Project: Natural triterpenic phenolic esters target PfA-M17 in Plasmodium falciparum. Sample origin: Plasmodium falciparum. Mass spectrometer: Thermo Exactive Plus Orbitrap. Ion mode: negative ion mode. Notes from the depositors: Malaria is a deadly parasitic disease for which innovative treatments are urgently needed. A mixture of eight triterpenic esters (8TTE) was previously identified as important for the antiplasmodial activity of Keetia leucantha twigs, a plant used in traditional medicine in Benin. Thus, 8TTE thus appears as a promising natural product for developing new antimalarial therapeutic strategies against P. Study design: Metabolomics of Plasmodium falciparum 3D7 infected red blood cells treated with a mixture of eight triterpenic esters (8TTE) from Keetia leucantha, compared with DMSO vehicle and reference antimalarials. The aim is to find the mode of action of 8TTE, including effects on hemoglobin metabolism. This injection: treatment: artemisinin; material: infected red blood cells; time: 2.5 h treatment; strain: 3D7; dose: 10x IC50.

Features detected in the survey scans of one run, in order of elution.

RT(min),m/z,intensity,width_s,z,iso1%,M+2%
20.86,414.286,8.6e5,14,1,23,-
20.86,457.284,8.4e5,6,1,27,26
20.86,492.405,6.0e5,6,1,32,-
20.86,392.244,5.7e5,6,-,-,-
20.89,469.328,1.8e6,14,1,27,-
20.89,412.270,4.1e6,6,1,22,-
20.89,407.328,2.1e6,7,1,25,-
20.89,404.268,1.9e6,5,1,15,29
20.89,390.265,1.8e6,5,1,21,-
20.89,451.317,1.7e6,21,1,25,-
20.89,456.344,7.6e5,7,-,-,-
20.89,512.443,6.7e5,12,1,26,-
20.89,458.315,6.0e5,8,-,-,-
20.90,469.364,2.1e6,7,1,32,-
20.91,453.333,2.8e6,7,1,27,-
20.91,363.242,6.2e5,8,-,-,-
20.92,417.333,1.0e6,6,1,22,-
20.93,357.312,1.8e6,6,1,22,-
20.93,482.360,7.4e5,9,1,28,-
20.93,345.248,7.2e5,11,-,-,-
20.93,363.265,5.9e5,22,-,-,-
20.94,443.304,1.6e6,7,1,29,26
20.94,431.312,5.9e5,8,-,-,-
20.95,429.333,2.8e6,7,1,23,9
20.95,342.265,2.5e6,5,1,22,-
20.95,443.385,2.3e6,5,1,26,-
20.96,430.281,2.8e6,5,1,23,-
20.96,432.384,2.2e6,6,1,26,-
20.96,258.207,2.0e6,5,1,16,-
20.96,483.380,1.3e6,6,1,31,-
20.96,779.626,6.3e5,4,1,48,-
20.98,477.316,2.3e6,5,1,25,-
20.98,476.319,1.1e6,4,-,-,-
20.98,435.286,8.2e5,6,1,29,34
20.99,713.579,3.4e6,4,1,43,8
20.99,334.239,3.2e6,5,1,21,-
20.99,407.268,1.5e6,5,1,17,28
20.99,432.312,1.4e6,5,-,-,-
20.99,743.590,1.4e6,4,1,51,-
20.99,568.432,1.1e6,5,1,30,-
20.99,816.575,7.7e5,69,-,-,-
20.99,262.181,6.0e5,7,-,-,-
21.00,341.281,5.2e6,6,1,21,-
21.00,357.276,1.6e6,7,1,21,-
21.00,250.144,9.7e5,4,-,-,-
21.00,376.262,8.6e5,5,1,25,-
21.00,461.323,7.1e5,8,-,-,-
21.01,626.510,4.3e6,4,1,39,7
21.01,346.240,3.7e6,5,1,17,7
21.01,343.260,2.6e6,6,1,17,-
21.01,656.521,1.7e6,4,1,36,-
21.01,429.369,5.4e5,6,-,-,-
21.02,390.248,2.7e6,5,1,14,-
21.02,338.289,1.4e6,17,-,-,-
21.02,389.251,1.3e6,5,1,18,30
21.02,345.244,6.3e5,4,-,-,-
21.02,417.322,5.8e5,18,-,-,-
21.03,325.184,1.5e6,8,1,20,-
21.03,569.453,6.7e5,5,1,32,-
21.04,499.375,7.5e5,7,1,27,-
21.05,269.223,1.3e6,5,1,16,-
21.05,414.333,5.3e5,6,1,25,-
21.06,399.303,6.0e5,15,-,-,-
21.06,496.375,5.5e5,8,1,27,-
21.07,465.333,5.2e6,5,1,28,4
21.07,399.359,1.3e6,9,1,25,-
21.07,468.333,7.1e5,6,1,27,-
21.07,324.254,6.7e5,8,1,21,-
21.08,343.296,1.3e6,5,1,22,-
21.08,401.338,7.1e5,7,1,26,-
21.09,451.354,6.9e5,12,1,29,-
21.10,374.265,9.5e5,5,-,-,-
21.10,528.474,7.2e5,7,1,33,-
21.10,369.312,6.2e5,6,1,22,-
21.10,448.306,5.8e5,5,1,27,-
21.11,373.262,1.9e6,7,-,-,-
21.11,544.268,7.1e5,6,1,30,-
21.12,387.323,6.3e5,6,-,-,-
21.14,334.239,3.2e6,5,1,20,-
21.14,621.532,9.0e5,5,1,37,-
21.15,355.296,4.0e6,11,1,23,-
21.15,399.322,2.5e6,7,1,22,-
21.15,336.254,1.2e6,6,1,22,-
21.15,367.296,1.2e6,6,1,24,-
21.15,639.542,8.8e5,5,1,40,-
21.15,443.349,6.7e5,13,1,23,-
21.15,625.526,5.7e5,4,1,37,-
21.15,457.364,5.6e5,16,1,28,-
21.15,319.215,5.4e5,7,-,-,-
21.16,567.485,1.8e6,5,1,33,-
21.16,344.260,1.5e6,6,1,17,81
21.16,425.338,8.6e5,10,1,28,-
21.16,468.380,6.7e5,9,1,30,-
21.16,697.620,6.3e5,4,1,45,-
21.16,519.399,5.4e5,5,1,30,-
21.17,475.392,1.9e6,5,1,26,-
21.17,389.264,1.2e6,6,1,17,13
21.17,380.280,5.7e5,7,-,-,-
21.18,425.302,4.7e6,5,1,24,4
21.18,469.364,3.8e6,13,1,28,4
21.18,384.275,2.7e6,5,1,24,-
21.18,365.281,1.6e6,6,1,23,-
21.18,428.349,1.5e6,6,1,23,-
21.18,388.267,6.1e5,6,-,-,-
21.19,488.406,8.0e5,6,1,33,-
21.19,445.320,7.9e5,11,1,24,29
21.20,464.362,1.1e6,6,1,26,21
21.20,369.276,2.2e6,6,1,24,-
21.20,429.296,1.7e6,6,1,23,-
21.20,485.359,8.4e5,12,1,25,-
21.21,492.405,9.6e5,11,1,32,-
21.22,311.223,6.5e5,5,-,-,-
21.23,430.280,1.9e6,6,1,25,-
21.23,443.385,1.3e6,6,1,26,-
21.23,332.225,6.4e5,5,-,-,-
21.24,376.262,3.2e6,5,1,22,32
21.24,428.338,6.3e5,5,1,25,-
21.27,443.304,1.2e6,5,1,26,27
21.27,672.188,1.2e6,12,1,40,-
21.27,399.359,9.5e5,6,1,26,-
21.27,568.505,9.5e5,12,-,-,-
21.27,630.177,8.8e5,10,1,35,-
21.27,644.192,7.4e5,9,-,-,-
21.27,790.125,7.1e5,14,1,41,-
21.28,411.359,5.9e5,15,1,26,-
21.30,465.333,3.9e6,6,1,27,-
21.30,786.528,1.1e6,60,1,46,-
21.30,337.205,9.7e5,5,1,15,-
21.30,393.312,8.7e5,8,1,23,-
21.30,377.281,7.9e5,7,1,25,-
21.30,432.384,6.3e5,10,1,31,-
21.31,447.335,9.2e5,6,1,23,26
21.31,368.280,7.1e5,12,-,-,-
21.31,470.359,7.1e5,6,1,25,-
21.32,471.380,2.0e6,9,1,29,-
21.34,399.286,1.6e6,7,1,22,-
21.35,319.227,2.5e6,9,1,22,-
21.35,571.288,5.6e5,6,1,30,-
21.36,431.312,1.5e6,6,1,19,80
21.36,404.305,1.2e6,5,-,-,-
21.36,597.304,8.1e5,5,1,28,-
21.36,407.268,6.0e5,6,-,-,-
21.36,425.302,2.3e6,6,-,-,-
21.36,486.391,1.9e6,27,1,28,-
21.36,427.317,1.4e6,14,1,26,-
21.36,428.349,1.1e6,5,1,22,-
21.37,475.392,4.1e6,7,1,27,4
21.37,474.396,9.5e5,7,-,-,-
21.37,519.399,7.8e5,7,1,25,-
21.37,373.262,7.3e5,7,1,24,-
21.37,339.200,7.1e5,7,1,24,-
21.37,290.176,5.5e5,5,-,-,-
21.39,397.307,5.3e6,8,1,24,2
21.39,407.328,2.5e6,5,1,25,-
21.39,392.276,1.7e6,2,-,-,-
21.39,526.458,1.6e6,8,1,30,-
21.39,334.240,1.3e6,6,1,14,-
21.39,438.358,7.7e5,7,1,26,21
21.39,439.354,5.5e5,6,1,30,-
21.40,423.322,3.1e6,6,1,25,-
21.40,442.317,5.6e5,6,1,23,-
21.41,522.283,1.4e6,6,1,26,-
21.42,769.678,3.0e6,5,1,48,14
21.42,441.333,1.4e6,6,1,25,-
21.42,628.526,1.2e6,5,1,38,-
21.42,412.318,8.2e5,5,1,19,-
21.42,401.338,8.1e5,5,1,22,-
21.43,483.272,1.9e6,5,1,23,-
21.43,495.343,1.2e6,6,1,29,-
21.44,443.348,2.9e6,6,1,25,-
21.44,418.291,1.1e6,7,-,-,-
21.44,445.328,7.3e5,7,1,24,-
21.45,401.302,3.1e6,10,1,24,-
21.45,582.448,2.7e6,7,1,34,6
21.45,473.323,9.0e5,6,1,26,-
21.48,635.452,6.6e5,37,-,-,-
21.48,415.329,5.3e5,6,1,29,-
21.50,386.291,1.1e6,7,1,25,-
21.50,374.291,7.6e5,5,1,21,-
21.51,481.364,7.6e5,12,1,28,-
21.52,346.260,1.4e6,8,1,20,7
21.52,783.693,1.3e6,6,1,52,14
21.54,469.437,2.3e6,8,1,31,5
21.54,457.401,1.2e6,7,1,29,-
21.55,383.291,8.2e5,7,1,22,-
21.55,459.336,7.1e5,5,1,27,25
21.55,597.304,6.5e5,6,1,31,-
21.56,488.411,3.5e6,6,-,-,-
21.56,533.414,2.6e6,6,1,25,5
21.56,855.787,2.1e6,4,1,53,17
21.56,532.418,1.3e6,6,-,-,-
21.57,411.323,4.0e6,6,1,26,3
21.57,254.249,3.6e6,6,1,18,-
21.57,503.423,7.3e5,5,1,32,-
21.57,365.281,7.1e5,8,1,23,-
21.58,359.291,3.4e6,10,1,22,-
21.58,272.223,2.9e6,5,1,17,-
21.58,299.270,1.1e6,10,1,17,-
21.62,455.385,1.7e6,8,1,26,-
21.62,522.283,1.4e6,6,1,27,-
21.63,441.369,1.5e6,7,1,27,-
21.63,373.271,1.1e6,5,1,20,12
21.63,338.270,1.0e6,7,1,24,-
21.64,526.459,1.4e6,7,1,32,-
21.64,438.358,1.2e6,7,1,27,-
21.64,509.288,8.6e5,9,1,29,-
21.65,286.238,1.1e6,5,1,17,-
21.65,379.296,6.0e5,6,1,24,-
21.66,455.422,1.3e6,5,1,29,-
21.67,459.308,6.0e5,6,1,27,-
21.68,475.392,3.6e6,5,1,26,4
21.68,337.286,1.9e6,13,-,-,-
21.68,474.396,9.8e5,5,-,-,-
21.68,519.399,9.4e5,5,1,29,-
21.70,428.313,2.9e6,6,1,24,4
21.70,435.323,7.3e5,6,1,27,-
21.70,469.401,7.1e5,7,1,30,-
21.70,415.354,1.7e6,6,1,25,-
21.70,528.474,6.4e5,7,1,32,-
21.70,340.249,6.3e5,6,1,19,-
21.70,459.336,5.8e5,5,1,29,29
21.70,432.384,5.6e5,10,1,32,-
21.71,367.358,6.0e5,55,1,26,-
21.72,346.240,1.6e6,5,1,16,-
21.72,317.250,7.9e5,8,1,18,-
21.74,413.302,5.5e6,6,1,23,3
21.75,272.223,1.2e6,5,1,16,-
21.76,385.344,2.0e6,6,1,24,-
21.78,485.360,1.9e6,6,1,29,5
21.78,365.281,5.7e5,6,1,24,-
21.79,500.278,1.9e6,5,1,27,-
21.79,476.278,8.3e5,6,1,27,-
21.79,425.302,8.3e5,7,1,24,-
21.79,354.265,6.0e5,10,1,19,-
21.80,385.307,9.4e5,7,1,23,-
21.80,382.296,6.9e5,6,1,26,-
21.82,457.401,2.0e6,9,1,27,4
21.82,484.376,8.8e5,7,1,28,-
21.82,455.349,7.5e5,8,1,25,-
21.83,521.396,1.1e6,6,1,31,-
21.87,406.344,7.9e5,9,1,25,-
21.90,543.296,7.3e5,5,1,34,-
21.93,415.354,2.1e6,5,1,23,-
21.93,492.405,1.3e6,7,1,30,-
21.93,334.239,1.2e6,6,1,20,-
21.93,498.354,5.8e5,6,1,23,-
21.94,503.423,7.8e5,5,1,29,-
21.95,254.249,4.4e6,5,1,17,-
21.95,488.411,3.7e6,5,-,-,-
21.95,855.787,2.4e6,4,1,55,16
21.95,533.414,2.3e6,7,1,32,4
21.95,532.418,1.2e6,6,-,-,-
21.96,783.693,1.2e6,5,1,49,12
21.96,765.683,9.1e5,5,1,49,13
21.98,391.274,3.5e6,5,1,20,31
21.98,443.348,5.5e5,7,1,27,-
21.99,745.502,8.0e5,39,-,-,-
22.00,360.275,5.4e5,8,1,21,-
22.01,449.338,1.5e6,6,1,29,-
22.02,489.278,8.3e5,5,1,33,-
22.03,500.278,1.3e6,5,1,27,-
22.04,370.260,6.3e5,6,1,23,-
22.05,497.396,6.5e5,8,1,28,-
22.06,528.273,1.1e6,6,1,29,-
22.07,476.278,7.9e5,6,1,26,-
22.07,395.291,5.6e5,8,1,23,-
22.08,466.365,7.1e5,6,1,27,-
22.08,429.369,5.6e5,16,1,25,-
22.12,526.459,1.3e6,8,1,33,-
22.16,483.380,8.5e5,7,1,27,-
22.16,317.212,8.4e5,30,-,-,-
22.18,568.506,5.9e5,24,1,36,-
22.19,411.359,3.7e6,8,1,27,3
22.19,387.323,1.0e6,12,-,-,-
22.20,341.317,5.4e6,6,1,23,2
22.20,447.336,1.2e6,8,1,25,24
22.20,469.437,5.5e5,6,1,30,-
22.21,377.294,7.3e5,7,1,20,30
22.22,599.320,2.7e6,6,1,31,6
22.32,326.270,2.3e6,6,1,21,-
22.32,524.299,1.9e6,6,1,26,4
22.35,511.304,3.5e6,6,1,27,4
22.35,448.307,2.5e6,6,1,28,4
22.37,281.249,3.2e6,8,1,20,-
22.39,354.265,1.1e6,5,1,21,-
22.40,469.401,2.3e6,7,1,29,4
22.40,299.202,6.4e5,6,1,24,-
22.42,469.365,2.4e6,6,1,27,4
22.42,397.307,1.1e6,7,1,24,-
22.42,445.320,9.8e5,6,1,26,31
22.42,386.291,6.0e5,8,1,22,-
22.45,442.337,9.4e5,6,-,-,-
